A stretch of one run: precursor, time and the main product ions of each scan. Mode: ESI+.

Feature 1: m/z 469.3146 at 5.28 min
198.9582=48;
200.9497=34;
206.8854=23;
220.9338=25;
222.9031=20;
226.8907=53;
262.9241=43;
266.8914=21;
272.8867=20;
273.0258=20;
275.9728=20;
283.1759=100;
287.8096=31;
288.9257=23;
303.9280=28;
329.2209=22;
331.9202=32;
426.7848=26

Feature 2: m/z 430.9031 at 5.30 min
225.0503=11;
226.0636=4;
226.9540=100;
234.9614=9;
235.0726=4;
239.1468=6;
239.9845=4;
273.1750=4;
284.9581=5;
292.8612=5;
294.8844=12;
310.9878=4;
317.7568=5;
320.3024=4;
322.9152=5;
326.8504=4;
334.0352=5;
373.9229=4

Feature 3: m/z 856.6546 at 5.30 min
200.9544=18;
226.9495=100;
226.9820=30;
231.2067=12;
242.9207=17;
253.9577=14;
261.1656=12;
372.9383=18;
372.9999=13;
378.8991=18;
430.8425=23;
453.7561=12;
454.2323=13;
486.8609=17;
586.8861=19;
741.0565=12;
748.0823=13;
810.8947=12

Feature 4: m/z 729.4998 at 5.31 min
198.9597=19;
200.9498=17;
226.9516=100;
226.9799=11;
242.9220=14;
319.2014=38;
319.2458=14;
362.9178=9;
393.3177=18;
449.2830=32;
451.2769=12;
451.3152=27;
460.9390=10;
485.7484=9;
578.9554=13;
655.5295=9;
690.8475=11;
729.4987=32

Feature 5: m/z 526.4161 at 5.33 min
200.9516=24;
220.9601=14;
226.9513=60;
226.9763=27;
233.1781=15;
239.1600=14;
254.8880=15;
262.9150=14;
315.0258=14;
327.1990=100;
327.2200=16;
389.8697=18;
392.0899=15;
411.9037=16;
482.7589=14;
482.8698=26;
499.9466=15;
509.1616=16

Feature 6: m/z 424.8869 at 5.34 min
208.8766=9;
212.9538=8;
218.9215=8;
220.9347=66;
220.9575=13;
226.9480=14;
239.1524=76;
244.1452=9;
245.1168=13;
288.9209=100;
289.9191=13;
304.9515=13;
307.9286=11;
319.9737=11;
326.9251=9;
330.9425=15;
377.9118=12;
407.3482=9

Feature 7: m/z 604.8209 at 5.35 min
198.9549=35;
206.9159=21;
220.9329=47;
226.9500=100;
275.8940=18;
288.9279=18;
309.1898=16;
333.0370=19;
362.9194=21;
393.0043=18;
401.9231=20;
402.9106=20;
444.9364=17;
490.8732=19;
514.9031=18;
536.8600=24;
538.8600=20;
580.7937=27

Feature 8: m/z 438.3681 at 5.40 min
195.1262=7;
225.0533=10;
226.9421=10;
232.9077=28;
236.9050=14;
236.9751=11;
239.1495=100;
244.9527=11;
254.8978=11;
286.8683=7;
304.9702=7;
322.8919=10;
371.1668=12;
377.9130=15;
379.1538=7;
381.9442=8;
418.2545=7;
421.3547=8

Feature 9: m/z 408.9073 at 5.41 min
195.1223=100;
195.1338=25;
197.0576=23;
198.9582=30;
204.9549=19;
216.9171=20;
225.0532=30;
272.9436=38;
279.8646=18;
296.8448=20;
303.1071=20;
317.6968=18;
348.3791=19;
357.0381=24;
377.3036=24;
379.0274=45;
380.9921=18;
391.7398=18

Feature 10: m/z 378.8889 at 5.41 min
194.8671=27;
195.1250=100;
204.0770=22;
208.8832=34;
211.1723=26;
226.9021=21;
232.0967=26;
250.0884=63;
253.9016=24;
262.9994=23;
263.9038=24;
264.9369=25;
276.8738=24;
304.0193=24;
319.9573=24;
333.0469=30;
337.9776=38;
377.1504=28

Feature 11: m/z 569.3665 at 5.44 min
198.9561=13;
200.9520=11;
226.9520=100;
232.9117=13;
242.9299=18;
250.9917=13;
256.9700=14;
295.9319=11;
296.9417=10;
306.8512=10;
352.9118=9;
362.9285=30;
371.2060=10;
371.2263=44;
371.2552=16;
456.8945=10;
457.2736=11;
483.8527=12

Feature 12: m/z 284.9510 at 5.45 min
196.0746=50;
198.9574=46;
199.0524=41;
199.8459=63;
208.9496=50;
212.9404=48;
226.0498=43;
226.0774=56;
240.9839=54;
244.9041=43;
251.1722=100;
251.2013=52;
251.8471=46;
253.1582=54;
256.9770=50;
267.2742=52;
269.0439=54;
283.2088=48

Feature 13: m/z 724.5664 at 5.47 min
226.9523=33;
246.9391=6;
286.9222=8;
288.9203=6;
304.8969=7;
363.2627=14;
363.2769=6;
363.2941=13;
364.2764=12;
391.2989=100;
391.3558=7;
392.3004=24;
392.3401=6;
393.3131=7;
409.3127=15;
409.3323=7;
410.3084=8;
671.5475=7

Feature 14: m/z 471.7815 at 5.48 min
197.1242=16;
200.9514=86;
226.8970=22;
226.9551=100;
255.2303=14;
268.9031=24;
268.9663=25;
280.9694=13;
294.9196=34;
306.9222=14;
315.8300=14;
316.0020=14;
336.9289=15;
367.8205=19;
381.8543=17;
409.9188=14;
469.3631=16;
470.2100=14

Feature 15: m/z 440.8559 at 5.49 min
228.0750=21;
237.0365=16;
239.1492=100;
239.1884=21;
240.1517=22;
241.9140=16;
254.9320=19;
304.9688=29;
316.9497=28;
319.0078=18;
332.0266=16;
344.8813=16;
359.9975=19;
364.9724=16;
375.1108=18;
377.3531=20;
379.8950=32;
408.8516=19

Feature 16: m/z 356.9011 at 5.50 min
204.9155=26;
218.0187=28;
218.9713=27;
219.9691=24;
220.9344=100;
222.9694=25;
222.9854=25;
228.9521=29;
240.9838=39;
252.1338=31;
288.9221=61;
303.3071=34;
305.9146=24;
321.3086=41;
331.9234=27;
338.3425=60;
353.1957=35;
354.3762=24

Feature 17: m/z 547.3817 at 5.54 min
211.0263=4;
226.9508=9;
226.9651=4;
272.9500=4;
288.9225=11;
300.8954=3;
305.1386=100;
305.1788=4;
305.1922=3;
306.1428=14;
307.1425=4;
323.1479=30;
328.9441=4;
340.9266=4;
344.9134=4;
410.8342=4;
477.9326=4;
485.8417=3

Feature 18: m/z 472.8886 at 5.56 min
200.9494=79;
200.9607=40;
200.9649=27;
200.9836=20;
203.1858=22;
208.9829=32;
226.9510=100;
249.8275=20;
302.8221=24;
330.9787=29;
336.9305=55;
339.2424=20;
361.9169=22;
402.8613=22;
453.7822=20;
459.3295=23;
470.3312=31;
471.3279=31

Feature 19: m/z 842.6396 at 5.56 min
200.9555=10;
226.9503=100;
226.9875=7;
227.9514=10;
229.0957=6;
242.9211=15;
250.2294=6;
352.8908=10;
362.9385=7;
444.8843=11;
530.8656=8;
656.7529=6;
661.0635=12;
670.9238=7;
711.5933=6;
741.7360=7;
773.7900=8;
800.8065=7

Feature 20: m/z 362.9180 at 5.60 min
206.8880=19;
225.0520=30;
226.9502=100;
226.9705=23;
227.0590=16;
235.8360=15;
238.8736=16;
244.9031=22;
258.8429=15;
283.0491=18;
294.8768=31;
294.9358=24;
302.2017=15;
308.9315=16;
309.9116=15;
312.9940=16;
318.9176=17;
355.1922=17

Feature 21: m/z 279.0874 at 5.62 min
197.0124=2;
200.0051=3;
200.0948=3;
201.0450=18;
201.1648=4;
202.0506=3;
203.0694=4;
210.0242=3;
219.0611=9;
219.0778=2;
220.9351=2;
221.1377=3;
235.1970=2;
236.0359=2;
248.8969=2;
266.9064=2;
277.2223=4;
279.0914=100

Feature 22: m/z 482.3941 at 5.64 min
226.9021=11;
226.9506=45;
230.8856=10;
232.9090=11;
239.1600=10;
258.9501=15;
262.9150=17;
274.1982=10;
283.1758=100;
283.2242=11;
301.8931=10;
327.0054=10;
327.9306=10;
376.8948=11;
404.7932=10;
423.8784=13;
431.9170=10;
482.3972=15

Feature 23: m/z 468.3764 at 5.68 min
196.0146=10;
198.9574=24;
199.1064=10;
204.9101=16;
213.1638=11;
226.9512=40;
239.1473=15;
256.9426=13;
283.1733=100;
283.2056=11;
284.1787=15;
284.9038=11;
288.9307=11;
307.9367=11;
329.2431=17;
330.9147=22;
332.8596=11;
353.9138=12

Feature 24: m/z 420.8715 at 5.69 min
216.9182=100;
218.9196=34;
225.0520=52;
225.0645=24;
226.9500=60;
242.1688=24;
244.9208=30;
244.9472=24;
254.9752=55;
260.9257=29;
288.9164=31;
305.9439=37;
306.8498=26;
318.6989=26;
322.9688=31;
323.9677=60;
376.7997=26;
419.3300=34

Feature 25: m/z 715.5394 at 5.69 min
198.9583=23;
200.9521=16;
200.9640=27;
216.9193=22;
226.9553=100;
226.9718=29;
227.9521=18;
227.9565=26;
260.7279=17;
303.2247=33;
305.1708=16;
314.9349=19;
435.3174=76;
435.3388=21;
452.8266=14;
639.7802=18;
670.8705=20;
696.2687=15

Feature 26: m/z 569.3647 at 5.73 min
226.9504=100;
226.9678=14;
226.9753=15;
232.9109=15;
243.9409=10;
253.9480=9;
256.9635=15;
278.8921=12;
294.9398=28;
300.8880=18;
350.8994=10;
362.9136=11;
362.9297=28;
371.2180=36;
371.2287=21;
374.9048=12;
376.9126=11;
452.9032=11

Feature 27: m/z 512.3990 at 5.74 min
204.9100=29;
226.9512=100;
242.9211=24;
242.9713=21;
283.1717=37;
286.9252=46;
288.9124=47;
303.9633=16;
327.1950=23;
327.2098=40;
334.9143=17;
410.9578=18;
426.7927=23;
433.0089=17;
434.8919=17;
444.8977=17;
471.9109=22;
472.3701=17

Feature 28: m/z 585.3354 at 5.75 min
200.9481=29;
226.9534=100;
242.9485=16;
282.9718=28;
299.9546=19;
331.9211=22;
332.9414=25;
336.9232=24;
371.2351=17;
372.2342=31;
379.9363=27;
380.9473=18;
383.9183=17;
392.7585=17;
432.9070=17;
450.8797=16;
488.8708=20;
501.3153=19

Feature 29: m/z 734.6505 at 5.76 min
198.9555=6;
212.9650=3;
226.9509=33;
226.9855=3;
227.9595=3;
242.9229=5;
256.9685=3;
288.9138=4;
289.9255=3;
306.9168=3;
363.9305=3;
369.9080=3;
465.2353=3;
476.9093=4;
498.8073=4;
569.0427=3;
711.3770=3;
734.6588=100

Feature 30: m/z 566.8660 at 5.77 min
198.9583=7;
225.0528=15;
226.9496=100;
226.9898=7;
227.9563=7;
294.9416=24;
342.0113=6;
362.9279=24;
362.9486=6;
364.9786=10;
371.2250=11;
388.9193=5;
424.8958=5;
430.9208=14;
442.8447=7;
451.8729=6;
498.8247=10;
499.1801=5

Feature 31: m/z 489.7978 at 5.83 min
200.0861=19;
216.9171=27;
216.9300=39;
218.9205=31;
225.0589=27;
226.9544=100;
284.9762=28;
288.9237=64;
331.9258=19;
344.8963=20;
362.9224=24;
381.8023=19;
388.8125=19;
419.3447=18;
422.8741=27;
442.9109=17;
445.2852=19;
459.9334=19

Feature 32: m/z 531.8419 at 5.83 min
198.9564=37;
226.9533=100;
258.9577=33;
294.9332=16;
308.7960=16;
326.8947=18;
328.9355=18;
329.2117=25;
329.2437=21;
330.2199=25;
331.9234=18;
388.9197=17;
398.8974=17;
406.9458=18;
430.9154=17;
460.7775=16;
471.7992=23;
489.8079=19

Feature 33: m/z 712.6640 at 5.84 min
200.9507=39;
220.9362=23;
225.0521=23;
226.9498=100;
236.9133=23;
292.2946=84;
293.2819=30;
303.2293=41;
310.3126=62;
328.3194=44;
409.9124=25;
420.8821=27;
435.3218=23;
508.9197=24;
518.9112=26;
532.8644=22;
668.8619=23;
712.6669=52

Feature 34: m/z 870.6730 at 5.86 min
198.9523=8;
200.9554=10;
226.9522=100;
226.9757=10;
227.9619=9;
228.9532=10;
232.8926=8;
242.9265=22;
256.9622=21;
258.9020=10;
396.8831=8;
416.9407=7;
492.1187=8;
505.9207=9;
559.8267=8;
608.8771=9;
660.8542=10;
798.9481=8

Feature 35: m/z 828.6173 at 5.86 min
198.9618=8;
220.9347=9;
225.0571=10;
226.9515=100;
242.9240=28;
263.2359=8;
284.9839=8;
288.9231=12;
336.9289=11;
368.8779=9;
687.6229=52;
687.6309=62;
688.5961=9;
688.6309=16;
716.9302=9;
751.8297=11;
817.3994=8;
828.6110=8

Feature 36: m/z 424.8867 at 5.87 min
203.0456=25;
203.0503=37;
203.0531=23;
208.1339=14;
216.9374=13;
220.9287=53;
225.1806=12;
226.9551=19;
239.1494=72;
245.1235=37;
245.1461=12;
271.9493=12;
286.9646=14;
288.9236=100;
331.9248=25;
350.9754=12;
357.1365=14;
369.2899=12

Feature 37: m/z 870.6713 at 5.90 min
198.9586=9;
200.9510=11;
200.9684=6;
216.9148=11;
216.9251=11;
226.9517=100;
226.9741=10;
232.8959=10;
242.9227=23;
250.1725=8;
284.9511=12;
342.8893=6;
430.9143=24;
540.8344=8;
608.4604=8;
612.9589=7;
805.3212=7;
807.8073=8

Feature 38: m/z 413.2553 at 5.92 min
216.9250=78;
225.0547=79;
228.9173=56;
271.2064=86;
273.9182=87;
277.2357=62;
282.9847=51;
290.2149=49;
293.2189=91;
301.1360=84;
322.8752=71;
328.1891=52;
336.9428=52;
347.9420=52;
349.1595=54;
387.9815=100;
396.4120=67;
411.3613=52

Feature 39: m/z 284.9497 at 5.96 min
194.9380=58;
195.0620=53;
201.0465=51;
213.1258=62;
219.0914=49;
222.0765=53;
225.0842=58;
236.9563=67;
237.0954=53;
240.9720=53;
241.0005=53;
241.9497=100;
249.1530=51;
250.0333=49;
250.1882=76;
251.2620=51;
267.2642=69;
272.0579=51

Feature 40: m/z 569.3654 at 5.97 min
200.9485=7;
226.9522=100;
232.9104=9;
270.9532=17;
288.9255=8;
294.9421=9;
300.8904=9;
362.9217=17;
362.9357=13;
364.9516=8;
368.8855=9;
371.2247=32;
415.8786=9;
416.9457=8;
430.9156=11;
444.9784=8;
466.8770=9;
471.7837=7

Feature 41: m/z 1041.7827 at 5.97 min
198.9551=14;
200.9466=15;
226.9515=100;
227.0038=12;
228.9498=12;
242.9221=17;
267.9292=13;
288.9193=13;
334.9296=13;
424.8912=14;
430.9218=12;
528.9333=11;
574.8165=11;
603.5381=9;
741.7151=10;
742.8062=9;
810.6890=10;
964.3246=14

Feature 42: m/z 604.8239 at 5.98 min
198.9638=19;
200.9505=43;
226.9501=100;
227.9456=16;
232.9020=30;
236.9076=24;
262.9225=25;
288.9259=23;
328.2745=19;
336.9252=47;
345.3485=16;
398.8989=28;
399.9275=25;
446.1869=19;
497.8763=15;
536.8542=19;
559.8311=17;
565.8641=16

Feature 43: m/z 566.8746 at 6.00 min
198.9571=10;
225.0466=11;
226.9507=100;
226.9757=8;
237.0789=6;
265.0456=9;
270.9520=7;
280.9155=6;
281.9086=5;
294.9390=15;
362.9292=24;
371.2377=6;
374.8995=7;
374.9414=7;
430.8487=7;
430.9027=9;
430.9191=14;
450.8933=8

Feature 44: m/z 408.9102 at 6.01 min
195.1222=100;
196.1287=31;
206.9029=18;
226.9483=11;
226.9760=12;
236.1650=18;
243.1250=14;
244.9376=11;
254.9418=13;
272.9442=53;
282.9661=20;
338.9071=15;
340.9193=11;
366.3775=11;
380.2963=14;
381.0429=11;
391.3188=12;
406.3362=16

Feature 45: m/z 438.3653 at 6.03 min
195.0193=14;
195.1326=14;
220.9783=13;
232.9065=22;
239.1491=100;
239.1849=20;
240.9198=12;
246.9865=19;
300.8981=37;
300.9038=31;
304.9676=13;
305.1404=28;
335.8899=15;
377.8940=13;
379.9441=15;
381.9438=19;
392.8183=17;
435.3022=13

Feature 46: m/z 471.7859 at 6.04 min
198.9553=30;
200.9529=100;
208.8810=30;
218.8674=36;
226.9529=31;
227.0498=31;
269.8204=28;
288.8226=30;
294.9164=26;
315.8142=30;
334.9171=29;
381.8034=47;
404.9192=26;
413.3121=24;
426.8133=33;
427.8032=35;
469.3076=27;
469.3390=87

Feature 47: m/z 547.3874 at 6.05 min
305.1391=100;
306.1422=25;
318.7908=34;
323.1460=24;
336.8029=63;
363.7894=12;
381.7949=28;
381.8089=12;
408.7835=11;
426.7932=16;
453.7845=29;
467.8398=13;
471.7933=68;
471.8122=25;
489.8018=82;
490.8022=14;
503.8498=20;
507.8201=11

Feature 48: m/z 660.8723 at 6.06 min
226.9525=43;
250.8950=54;
254.8932=42;
266.9041=29;
268.9051=36;
280.8796=29;
281.9097=100;
292.9266=38;
294.9163=56;
294.9358=27;
398.8342=27;
400.8297=27;
436.8638=29;
471.8635=38;
471.8721=36;
485.8476=64;
495.2649=27;
592.9161=63

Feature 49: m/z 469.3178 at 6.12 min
200.9814=11;
217.1719=10;
224.9147=13;
226.8893=14;
226.9506=26;
240.1482=12;
262.9206=25;
267.1666=13;
283.1757=100;
283.1950=14;
294.9214=18;
330.9954=11;
334.9236=19;
341.2472=12;
353.9185=13;
355.9042=12;
356.8183=13;
422.9039=12

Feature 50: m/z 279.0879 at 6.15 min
201.0469=100;
202.0527=32;
203.0026=14;
203.0653=18;
205.0163=9;
218.0255=11;
219.0545=37;
219.0755=19;
220.0305=9;
220.0691=10;
221.0603=10;
221.1445=12;
230.9368=11;
234.1184=10;
240.9839=11;
249.1940=10;
259.2371=13;
277.1796=9

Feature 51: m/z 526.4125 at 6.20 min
198.9589=29;
204.9099=18;
205.8764=14;
226.9531=74;
288.9211=26;
313.0407=24;
320.9464=14;
327.2044=100;
328.2136=19;
363.9262=21;
369.0311=15;
411.8579=19;
440.9383=16;
449.2933=14;
469.3208=17;
469.3359=14;
470.3276=17;
481.8119=14

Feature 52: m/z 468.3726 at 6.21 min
195.1219=23;
200.9540=35;
215.1217=11;
226.9500=55;
239.1496=18;
245.1188=27;
262.9217=39;
272.8963=17;
283.1689=100;
330.9369=12;
331.2516=15;
331.9239=20;
340.8841=21;
352.9541=13;
353.0260=12;
355.9543=12;
365.0426=12;
438.8738=12

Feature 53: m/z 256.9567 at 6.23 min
199.1108=70;
211.0148=70;
213.1013=70;
215.9195=37;
225.0750=70;
226.0912=93;
226.1833=100;
229.2023=73;
241.0623=37;
255.1007=80;
255.1863=83;
256.9549=47

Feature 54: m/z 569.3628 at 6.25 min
198.9577=15;
200.9545=18;
226.9547=100;
226.9721=14;
227.0597=13;
227.9595=13;
270.9528=18;
294.9329=17;
296.9641=12;
316.8689=11;
336.9273=13;
344.8934=13;
362.9340=27;
371.2311=24;
376.9138=11;
378.9541=11;
430.9614=16;
452.9221=17

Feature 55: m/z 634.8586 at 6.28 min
198.9539=15;
198.9583=24;
198.9630=13;
225.0554=17;
226.9511=100;
242.9174=23;
251.8905=11;
256.9672=14;
294.9200=14;
296.9653=13;
298.9837=14;
340.9580=14;
362.9211=42;
363.9311=13;
378.9131=12;
430.8486=12;
430.8887=13;
566.8922=16

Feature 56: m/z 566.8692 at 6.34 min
225.0540=13;
226.9528=100;
226.9786=7;
227.9567=6;
262.9267=6;
270.9476=7;
288.9189=11;
294.9375=16;
302.9165=7;
304.9795=7;
361.0357=8;
362.8737=8;
362.9247=26;
363.9260=7;
430.9085=21;
438.9489=7;
467.8827=6;
539.9480=6

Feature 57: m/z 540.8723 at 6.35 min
198.9597=21;
200.9507=53;
226.9515=100;
226.9689=21;
265.0428=17;
270.9547=14;
327.2012=60;
327.2138=16;
334.9423=14;
336.9300=32;
336.9571=22;
356.9022=20;
361.0118=14;
404.9096=24;
406.8810=15;
430.8981=16;
445.8927=15;
522.8130=16

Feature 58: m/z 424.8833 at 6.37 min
203.0699=28;
218.9170=27;
220.9276=29;
220.9418=22;
220.9568=21;
221.1377=22;
225.0500=38;
239.1512=47;
245.1092=15;
245.1210=49;
245.1407=33;
246.1211=17;
272.9095=15;
288.9220=100;
288.9567=25;
329.9448=17;
331.9247=17;
338.9972=15

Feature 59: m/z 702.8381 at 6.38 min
198.9596=11;
216.9146=10;
216.9241=15;
225.0533=14;
226.9527=100;
226.9783=11;
242.9259=11;
294.9370=10;
322.9546=11;
362.9181=21;
362.9233=21;
388.8647=10;
430.9027=12;
430.9201=23;
498.8866=10;
520.8806=9;
566.8973=10;
653.9150=14

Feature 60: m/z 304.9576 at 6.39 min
200.9163=26;
221.0375=24;
224.9395=22;
224.9762=21;
225.0199=24;
231.0321=22;
244.1524=23;
245.1162=100;
245.1485=21;
246.1225=22;
247.1181=32;
254.9785=23;
255.2230=25;
260.9836=32;
285.0201=20;
286.1558=20;
303.1018=20;
303.1951=20

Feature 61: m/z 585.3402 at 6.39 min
198.9554=29;
200.9517=9;
225.0478=10;
226.9518=100;
226.9684=15;
232.9032=12;
242.9287=14;
261.9306=10;
313.2731=9;
331.9249=9;
358.9471=10;
371.2134=13;
382.9352=11;
392.8279=9;
465.2253=11;
486.9619=10;
503.9282=8;
582.9200=10

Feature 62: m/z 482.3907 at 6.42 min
195.1235=10;
203.0724=10;
226.9448=20;
226.9554=23;
239.1434=11;
246.9445=11;
278.8872=17;
278.8985=15;
283.1789=100;
289.7978=10;
292.7971=10;
330.8071=23;
347.0774=14;
385.9322=10;
411.9048=10;
412.8483=16;
441.7970=11;
465.3695=14

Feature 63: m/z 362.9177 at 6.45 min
224.8798=16;
225.0516=82;
225.0704=30;
226.9160=17;
226.9574=100;
227.0105=18;
227.0503=28;
245.8656=16;
246.9133=16;
252.8758=18;
263.8815=18;
266.8989=23;
292.9245=31;
309.2410=17;
323.9572=18;
336.9318=32;
339.9815=17;
347.0831=16

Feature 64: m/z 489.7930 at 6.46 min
200.9445=15;
200.9662=16;
216.9273=90;
226.9519=100;
226.9567=94;
242.9293=16;
277.1337=16;
284.9633=25;
288.9187=31;
326.9259=17;
362.6745=16;
403.9251=17;
411.0353=18;
420.8660=29;
422.8652=33;
439.0583=21;
453.2606=16;
469.8039=18

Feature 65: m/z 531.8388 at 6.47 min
198.9423=35;
198.9569=83;
200.9507=90;
220.9369=31;
225.0532=34;
226.9474=100;
232.9056=29;
262.9212=77;
326.8970=70;
327.9251=27;
329.2126=55;
330.9093=67;
347.2131=28;
350.9547=33;
388.9167=27;
395.8322=37;
452.9185=29;
504.8969=34

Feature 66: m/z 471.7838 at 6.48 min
200.9536=93;
200.9888=34;
226.9532=50;
268.8983=25;
278.9102=24;
288.9150=23;
306.8596=25;
329.8768=21;
334.9759=22;
336.9299=100;
367.8059=20;
394.8820=21;
414.2681=24;
414.2800=24;
462.8566=24;
469.3085=23;
469.3354=65;
469.3718=25

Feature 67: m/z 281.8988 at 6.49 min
198.9790=15;
201.0476=41;
203.0697=38;
205.0755=11;
214.1416=16;
214.9309=11;
219.0574=33;
219.1752=13;
232.9347=16;
238.0478=24;
240.9934=12;
250.1616=15;
250.1793=29;
255.8763=12;
263.2204=12;
267.1691=14;
280.0954=100;
280.1233=14

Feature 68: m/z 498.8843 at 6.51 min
198.9574=4;
217.8650=4;
225.0530=23;
225.0859=4;
226.9504=100;
226.9756=23;
244.9640=5;
252.1339=4;
283.1667=8;
293.0375=5;
294.9403=15;
303.2831=4;
322.8856=4;
360.8503=4;
361.0266=8;
362.9078=5;
362.9274=13;
430.0459=4

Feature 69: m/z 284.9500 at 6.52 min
198.9596=62;
199.7961=84;
214.1125=81;
214.1506=62;
216.0499=89;
217.0840=70;
217.1606=65;
218.8649=78;
219.1707=62;
225.0727=68;
226.9598=57;
227.1374=65;
245.1245=92;
251.1940=100;
259.2100=62;
259.9104=68;
269.1218=57;
274.9693=76

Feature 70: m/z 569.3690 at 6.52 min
198.9583=48;
225.0515=17;
226.9514=100;
226.9783=17;
236.9658=20;
242.9221=30;
243.9480=19;
267.9243=21;
294.9380=28;
362.9320=25;
362.9603=18;
363.9363=18;
371.2273=46;
430.9063=21;
436.8941=19;
489.8569=19;
544.0107=20;
545.0515=21

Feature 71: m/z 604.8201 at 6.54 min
200.9583=18;
226.9535=100;
227.9560=23;
288.9150=13;
297.8755=16;
330.9056=18;
336.9147=18;
336.9287=30;
340.8914=16;
363.0258=13;
398.8860=18;
398.8910=23;
402.9050=13;
430.8986=15;
466.8766=13;
470.9605=15;
558.8420=14;
598.1175=12

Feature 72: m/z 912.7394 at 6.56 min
226.9508=100;
226.9652=24;
243.2121=9;
261.2219=15;
263.2313=9;
288.9192=15;
294.9647=9;
430.9103=11;
498.8976=12;
597.4896=39;
598.4861=26;
599.5066=25;
877.7167=29;
877.7381=27;
877.7467=30;
877.7601=21;
878.7098=9;
878.7517=28

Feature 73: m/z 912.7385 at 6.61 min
200.9485=18;
226.9513=100;
226.9707=23;
242.9266=38;
243.2197=20;
261.2222=34;
263.2319=12;
597.4971=44;
598.4926=28;
599.5052=42;
599.5244=17;
600.4999=32;
610.4223=12;
863.8177=12;
877.7300=92;
877.7570=18;
878.7059=38;
878.7236=33

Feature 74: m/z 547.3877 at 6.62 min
216.9238=8;
226.9527=13;
262.9403=6;
288.9264=14;
305.1380=100;
305.1704=8;
306.1407=30;
307.1448=7;
323.1490=48;
324.1494=9;
336.7939=8;
352.9598=7;
385.9760=6;
398.8334=7;
410.9194=6;
471.7996=11;
489.8125=7;
510.9589=7
